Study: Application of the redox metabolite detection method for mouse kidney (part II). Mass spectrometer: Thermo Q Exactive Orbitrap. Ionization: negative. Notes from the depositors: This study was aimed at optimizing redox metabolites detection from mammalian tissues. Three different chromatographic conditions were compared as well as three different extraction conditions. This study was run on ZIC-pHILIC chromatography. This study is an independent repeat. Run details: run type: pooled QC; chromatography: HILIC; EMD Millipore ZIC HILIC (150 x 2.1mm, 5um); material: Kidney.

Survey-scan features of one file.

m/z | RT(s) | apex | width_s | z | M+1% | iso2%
260.089 | 619 | 1.3e5 | 20 | - | - | -
246.977 | 619 | 1.0e5 | 21 | - | - | -
293.997 | 619 | 9.1e4 | 13 | - | - | -
192.973 | 619 | 7.9e4 | 15 | - | - | -
539.067 | 620 | 4.0e5 | 10 | - | - | -
390.982 | 620 | 1.4e5 | 16 | 1 | 8 | -
259.130 | 620 | 1.2e5 | 12 | - | - | -
561.051 | 621 | 1.3e5 | 10 | 1 | 21 | -
261.028 | 621 | 1.0e5 | 24 | - | - | -
242.078 | 621 | 9.0e4 | 10 | - | - | -
230.055 | 621 | 8.3e4 | 7 | - | - | -
482.097 | 621 | 7.8e4 | 11 | - | - | -
369.022 | 623 | 5.8e5 | 10 | 1 | 8 | -
133.014 | 623 | 5.7e5 | 7 | - | - | -
266.088 | 623 | 5.5e5 | 15 | 1 | 14 | -
267.073 | 623 | 2.2e5 | 11 | 1 | 25 | -
421.039 | 623 | 2.1e5 | 17 | 1 | 15 | -
557.079 | 623 | 1.8e5 | 12 | - | - | -
281.126 | 623 | 1.4e5 | 10 | - | - | -
260.998 | 623 | 1.3e5 | 8 | - | - | -
439.050 | 623 | 1.0e5 | 16 | - | - | -
127.004 | 623 | 1.0e5 | 45 | - | - | -
112.987 | 623 | 9.3e4 | 35 | - | - | -
122.968 | 623 | 8.9e4 | 13 | - | - | -
155.108 | 623 | 8.4e4 | 52 | - | - | -
540.070 | 623 | 8.0e4 | 10 | - | - | -
380.047 | 623 | 7.8e4 | 18 | - | - | -
372.971 | 623 | 7.8e4 | 20 | - | - | -
391.004 | 623 | 7.6e4 | 9 | - | - | -
231.028 | 624 | 4.5e5 | 13 | 1 | 5 | -
695.091 | 624 | 1.5e5 | 10 | 1 | 24 | -
103.004 | 625 | 5.6e5 | 17 | - | - | -
233.078 | 625 | 1.9e5 | 15 | - | - | -
172.958 | 625 | 1.9e5 | 22 | - | - | -
246.073 | 625 | 1.3e5 | 11 | - | - | -
510.041 | 625 | 8.1e4 | 6 | - | - | -
386.066 | 625 | 7.9e4 | 10 | - | - | -
115.004 | 627 | 7.3e5 | 7 | - | - | -
488.059 | 627 | 3.3e5 | 9 | 1 | 9 | -
275.125 | 627 | 2.1e5 | 12 | 1 | 18 | -
319.115 | 627 | 1.6e5 | 13 | 1 | 5 | -
303.013 | 627 | 1.1e5 | 9 | - | - | -
467.000 | 627 | 8.0e4 | 7 | - | - | -
287.136 | 629 | 1.4e5 | 15 | - | - | -
395.028 | 630 | 2.6e5 | 10 | 1 | 13 | -
377.017 | 630 | 2.5e5 | 12 | 1 | 13 | -
369.032 | 630 | 2.0e5 | 9 | 1 | 20 | -
201.004 | 630 | 1.8e5 | 22 | - | - | -
161.994 | 630 | 1.8e5 | 17 | - | - | -
283.070 | 630 | 1.6e5 | 12 | - | - | -
400.990 | 630 | 1.5e5 | 10 | - | - | -
230.997 | 630 | 1.4e5 | 9 | - | - | -
330.953 | 630 | 1.2e5 | 11 | - | - | -
411.059 | 630 | 9.5e4 | 9 | - | - | -
329.005 | 630 | 9.1e4 | 8 | - | - | -
130.015 | 630 | 8.9e4 | 17 | - | - | -
336.994 | 630 | 8.4e4 | 5 | - | - | -
376.021 | 630 | 7.7e4 | 11 | - | - | -
394.032 | 630 | 7.6e4 | 10 | - | - | -
564.977 | 630 | 7.5e4 | 7 | - | - | -
288.997 | 632 | 8.8e5 | 12 | 1 | 7 | 1
326.989 | 632 | 6.6e5 | 11 | 1 | 6 | -
282.065 | 632 | 4.6e5 | 14 | - | - | -
307.007 | 632 | 4.4e5 | 13 | 1 | 12 | -
357.948 | 632 | 4.3e5 | 15 | - | - | -
259.971 | 632 | 3.8e5 | 16 | - | - | -
206.031 | 632 | 2.5e5 | 15 | - | - | -
152.927 | 632 | 2.3e5 | 22 | - | - | -
276.084 | 632 | 2.2e5 | 14 | 1 | 4 | -
261.007 | 632 | 1.8e5 | 11 | - | - | -
393.049 | 632 | 1.6e5 | 8 | 1 | 4 | -
316.938 | 632 | 1.3e5 | 5 | - | - | -
304.008 | 632 | 1.3e5 | 10 | - | - | -
141.009 | 632 | 1.3e5 | 15 | - | - | -
201.052 | 632 | 1.2e5 | 9 | - | - | -
112.004 | 632 | 9.1e4 | 20 | - | - | -
622.072 | 632 | 8.8e4 | 15 | - | - | -
273.002 | 632 | 8.0e4 | 10 | - | - | -
498.968 | 632 | 7.9e4 | 9 | - | - | -
366.975 | 632 | 7.6e4 | 9 | - | - | -
281.031 | 633 | 9.1e5 | 11 | 1 | 4 | -
271.105 | 634 | 4.9e5 | 13 | 1 | 10 | -
219.978 | 634 | 4.1e5 | 13 | - | - | -
335.966 | 634 | 3.8e5 | 10 | - | - | -
118.952 | 634 | 2.9e5 | 20 | - | - | -
455.925 | 634 | 2.8e5 | 14 | - | - | -
274.981 | 634 | 1.7e5 | 10 | - | - | -
369.082 | 634 | 1.6e5 | 12 | - | - | -
174.004 | 634 | 1.2e5 | 11 | - | - | -
204.999 | 634 | 1.1e5 | 15 | - | - | -
335.043 | 634 | 8.5e4 | 11 | - | - | -
86.025 | 634 | 8.1e4 | 20 | - | - | -
282.967 | 634 | 7.8e4 | 11 | - | - | -
358.103 | 635 | 4.5e5 | 12 | 1 | 13 | -
196.895 | 636 | 4.5e5 | 15 | - | - | -
512.823 | 636 | 4.1e5 | 10 | - | - | -
98.974 | 636 | 3.4e5 | 15 | - | - | -
414.846 | 636 | 3.3e5 | 11 | - | - | -
433.943 | 636 | 2.9e5 | 8 | - | - | -
390.901 | 636 | 2.6e5 | 10 | - | - | -
